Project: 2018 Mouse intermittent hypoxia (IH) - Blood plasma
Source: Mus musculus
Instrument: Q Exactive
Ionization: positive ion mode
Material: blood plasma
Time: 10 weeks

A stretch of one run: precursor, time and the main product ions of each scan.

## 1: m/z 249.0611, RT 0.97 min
117.988 (39); 118.087 (6); 136.062 (106); 249.061 (999)

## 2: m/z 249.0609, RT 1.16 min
80.948 (7); 117.988 (32); 136.062 (37); 167.107 (5); 249.061 (999)

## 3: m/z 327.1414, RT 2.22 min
59.050 (6); 80.948 (7); 89.060 (20); 117.091 (6); 133.086 (6); 241.038 (6); 259.049 (12); 327.142 (999)

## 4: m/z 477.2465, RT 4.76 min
69.070 (15); 71.039 (12); 95.086 (15); 107.086 (15); 249.992 (17); 276.898 (13); 296.229 (19); 322.059 (14); 323.215 (14); 477.247 (999)

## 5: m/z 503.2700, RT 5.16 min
467.298 (999); 468.301 (270); 503.275 (141)

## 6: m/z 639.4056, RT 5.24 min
94.975 (87); 111.044 (102); 128.109 (86); 129.055 (88); 216.059 (100); 231.924 (84); 249.265 (115); 313.274 (187); 332.198 (82); 406.827 (86); 423.282 (91); 467.296 (123); 582.985 (93); 639.409 (999)

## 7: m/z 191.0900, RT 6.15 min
67.093 (71); 105.024 (61); 112.002 (69); 115.868 (66); 149.083 (68); 150.067 (132); 150.078 (67); 150.103 (139); 174.066 (77); 191.093 (999)

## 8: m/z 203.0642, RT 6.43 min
68.958 (31); 77.055 (27); 85.028 (39); 121.043 (50); 162.067 (33); 162.103 (48); 180.914 (29); 203.064 (999)

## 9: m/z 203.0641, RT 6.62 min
54.046 (22); 78.070 (22); 84.045 (30); 85.029 (31); 88.089 (21); 103.848 (21); 121.043 (36); 143.930 (27); 161.082 (32); 162.103 (41); 163.086 (25); 184.841 (26); 187.099 (29); 203.064 (999)
